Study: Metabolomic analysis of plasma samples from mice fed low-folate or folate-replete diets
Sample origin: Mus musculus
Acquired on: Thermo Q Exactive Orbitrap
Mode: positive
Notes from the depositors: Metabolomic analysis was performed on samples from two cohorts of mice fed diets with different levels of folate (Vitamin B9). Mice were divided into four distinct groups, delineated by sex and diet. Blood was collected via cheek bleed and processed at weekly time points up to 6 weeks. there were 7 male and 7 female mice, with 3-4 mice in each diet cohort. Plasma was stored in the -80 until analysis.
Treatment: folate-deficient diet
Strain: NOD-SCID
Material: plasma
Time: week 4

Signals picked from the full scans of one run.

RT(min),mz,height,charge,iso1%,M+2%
2.22,833.423,7.3e6,3,147,-
2.22,130.050,3.0e6,-,-,-
2.22,412.209,2.9e6,-,-,-
2.22,402.212,1.3e6,1,27,-
2.22,172.060,1.2e6,-,-,-
2.22,92.008,1.1e6,-,-,-
2.28,195.123,1.5e7,1,10,-
2.30,247.166,2.8e6,1,13,-
2.36,144.982,3.1e6,-,-,-
2.40,270.315,1.7e6,1,22,-
2.40,332.331,1.2e6,1,31,-
2.42,246.206,8.4e6,1,14,-
2.42,260.185,1.6e6,1,15,-
2.42,87.399,1.5e6,-,-,-
2.48,125.071,2.7e6,-,-,-
2.56,304.300,1.6e6,-,-,-
2.56,138.091,1.3e6,-,-,-
2.56,176.038,1.2e6,-,-,-
2.56,130.050,1.1e6,-,-,-
2.58,146.980,1.4e6,-,-,-
2.61,151.097,7.5e6,1,7,-
2.63,89.060,2.5e6,-,-,-
2.67,85.076,1.4e6,-,-,-
2.71,194.081,5.2e6,1,11,-
2.71,125.071,2.8e6,-,-,-
2.71,204.087,1.7e6,-,-,-
2.71,73.065,1.7e6,1,10,-
2.73,146.980,1.5e6,-,-,-
2.85,202.180,1.4e8,1,12,1
2.85,123.055,1.0e6,-,-,-
2.87,118.086,1.1e6,-,-,-
2.97,85.076,1.6e6,-,-,-
2.99,124.059,3.6e6,1,4,-
3.03,123.055,5.5e7,1,6,-
3.05,136.039,1.9e6,1,7,-
3.07,154.050,2.6e6,1,10,-
3.13,246.170,3.7e6,-,-,-
3.15,153.066,9.6e6,1,8,-
3.17,247.108,1.3e6,1,16,-
3.25,170.118,1.4e6,1,12,-
3.27,144.982,5.5e6,-,-,-
3.27,130.086,5.0e6,1,6,-
3.27,148.097,2.1e6,1,9,-
3.29,171.113,2.6e6,-,-,-
3.29,123.055,2.2e6,-,-,-
3.41,116.071,1.4e6,-,-,-
3.41,84.285,1.2e6,-,-,-
3.50,134.081,6.5e6,1,5,-
3.52,116.071,2.5e6,1,7,-
3.52,106.086,1.9e6,1,5,-
3.64,85.076,2.3e6,-,-,-
3.64,112.087,1.2e6,-,-,-
3.66,84.285,1.1e6,-,-,-
3.68,232.154,1.6e7,1,12,1
3.78,144.982,4.1e6,-,-,-
3.92,124.087,4.5e6,-,-,-
4.04,125.071,2.5e6,-,-,-
4.08,134.060,1.9e6,1,9,-
4.12,125.071,2.5e6,-,-,-
4.16,114.055,1.4e6,-,-,-
4.18,85.076,1.1e6,-,-,-
4.26,144.982,3.9e6,-,-,-
4.36,139.050,1.1e7,1,7,-
4.36,114.055,3.8e6,1,5,-
4.42,126.066,1.2e6,-,-,-
4.42,85.076,1.1e6,-,-,-
4.44,144.982,3.8e6,-,-,-
4.52,125.071,2.6e6,-,-,-
4.58,130.050,8.1e6,1,5,-
4.62,84.044,1.4e6,-,-,-
4.64,176.092,4.8e7,1,8,1
4.64,144.982,4.5e6,-,-,-
4.66,258.170,1.2e7,1,14,1
4.66,130.050,8.6e6,-,-,-
4.66,130.086,3.7e6,1,6,-
4.66,159.065,1.0e6,1,10,-
4.68,125.071,2.7e6,-,-,-
4.68,166.072,1.5e6,-,-,-
4.69,218.139,1.5e7,1,11,-
4.71,114.066,5.0e7,1,5,1
4.71,117.085,2.7e7,1,4,-
4.79,220.118,3.5e6,-,-,-
4.79,226.082,1.9e6,1,12,-
4.83,125.071,2.4e6,-,-,-
4.85,162.076,1.4e6,1,8,-
4.93,176.113,3.1e7,-,-,-
4.95,103.054,1.0e6,-,-,-
5.01,121.084,5.6e6,1,4,-
5.01,118.065,1.7e6,1,11,6
5.01,882.774,1.5e6,3,139,-
5.03,120.081,7.5e7,1,0,-
5.03,129.105,4.4e7,-,-,-
5.03,128.101,3.2e6,-,-,-
5.03,114.066,2.2e6,-,-,-
5.03,829.418,1.4e6,-,-,-
5.03,84.285,1.1e6,-,-,-
5.05,166.086,8.0e7,1,10,-
5.05,175.110,3.4e6,-,-,-
5.05,149.060,1.3e6,-,-,-
5.07,176.113,4.5e7,-,-,-
5.07,229.155,1.6e6,1,12,-
5.07,103.054,1.2e6,1,11,-
5.07,131.049,1.1e6,-,-,-
5.09,111.081,1.6e6,-,-,-
5.13,144.982,5.2e6,-,-,-
5.19,213.098,4.3e6,-,-,-
5.19,112.050,1.4e6,-,-,-
5.19,120.102,1.2e6,-,-,-
5.29,212.095,5.8e7,-,-,-
5.31,124.087,2.8e6,-,-,-
5.31,835.073,2.4e6,1,57,7
5.31,125.071,2.4e6,-,-,-
5.33,835.743,2.3e6,1,12,-
5.33,85.076,1.1e6,-,-,-
5.35,214.091,2.6e6,-,-,-
5.37,835.409,3.1e6,1,20,-
5.39,112.051,6.6e6,1,6,8
5.41,132.102,1.1e6,-,-,-
5.43,144.982,5.6e6,-,-,-
5.52,86.096,7.5e6,-,-,-
5.62,102.066,1.2e6,-,-,-
5.64,139.119,1.3e7,-,-,-
5.64,262.165,1.5e6,-,-,-
5.72,86.096,2.8e7,1,0,-
5.72,133.105,4.1e6,1,4,-
5.74,76.076,1.5e6,-,-,-
5.78,132.102,6.0e7,-,-,-
5.78,139.119,1.6e7,1,1,-
5.78,871.445,2.5e6,3,136,-
5.80,247.167,2.1e6,-,-,-
5.82,76.076,3.4e6,-,-,-
5.83,872.448,1.6e6,-,-,-
5.91,125.071,2.1e6,-,-,-
5.93,144.102,1.2e6,-,-,-
5.95,76.076,3.8e6,1,5,-
5.95,172.170,1.2e6,-,-,-
5.97,204.123,3.2e8,1,10,1
5.97,85.028,2.6e6,-,-,-
5.97,202.119,2.2e6,1,13,105
5.97,205.121,1.1e6,-,-,-
5.99,137.046,2.5e6,-,-,-
5.99,835.073,2.1e6,3,121,-
6.01,139.119,1.0e7,-,-,-
6.01,204.045,1.1e6,-,-,-
6.03,144.982,6.0e6,-,-,-
6.03,829.418,1.3e6,-,-,-
6.05,162.076,6.2e6,1,7,-
6.05,125.071,2.1e6,-,-,-
6.05,145.050,1.4e6,1,11,-
6.05,130.050,1.2e6,-,-,-
6.09,139.119,1.8e7,-,-,-
6.09,118.082,1.1e6,-,-,-
6.12,118.082,1.4e6,-,-,-
6.14,86.096,3.5e7,1,5,-
6.16,139.119,2.4e7,-,-,-
6.16,92.110,1.2e7,-,-,-
6.18,291.070,2.8e6,1,11,-
6.18,118.082,2.4e6,-,-,-
6.18,118.091,2.4e6,-,-,-
6.18,118.053,1.4e6,-,-,-
6.18,118.121,1.3e6,-,-,-
6.18,118.092,1.0e6,-,-,-
6.20,86.096,3.1e7,1,6,-
6.20,307.044,1.2e6,-,-,-
6.22,118.086,3.3e8,1,0,-
6.22,137.046,1.9e7,-,-,-
6.22,119.090,1.9e7,1,3,-
6.24,235.165,1.4e6,1,15,-
6.26,104.053,3.4e6,-,-,-
6.26,269.088,2.4e6,-,-,-
6.28,198.087,3.8e6,1,7,-
6.28,146.060,3.3e6,-,-,-
6.28,118.090,2.3e6,1,12,65
6.30,141.066,2.8e6,-,-,-
6.30,109.063,2.2e6,-,-,-
6.34,248.149,5.5e6,1,10,-
6.34,130.086,1.3e6,-,-,-
6.38,150.058,6.0e7,1,6,5
6.38,104.053,8.9e6,1,5,4
6.38,102.055,1.5e6,-,-,-
6.38,409.187,1.4e6,-,-,-
6.40,133.032,2.9e7,1,6,5
6.40,109.063,3.9e6,-,-,-
6.40,155.069,1.5e6,-,-,-
6.40,188.064,1.1e6,-,-,-
6.42,156.072,3.1e7,1,0,4
6.42,138.049,1.4e7,-,-,-
6.42,132.081,2.7e6,1,9,-
6.44,188.071,1.5e8,1,12,-
6.44,205.097,7.3e7,1,12,1
6.44,146.060,8.1e6,1,9,-
6.44,227.079,5.2e6,1,11,-
6.44,159.092,4.5e6,1,10,-
6.44,144.081,4.2e6,1,11,-
6.44,123.055,3.5e6,1,8,-
6.44,164.092,2.0e6,1,8,-
6.44,73.065,1.2e6,-,-,-
6.44,243.053,1.1e6,-,-,-
6.44,84.285,1.0e6,-,-,-
6.46,141.066,6.5e6,1,7,-
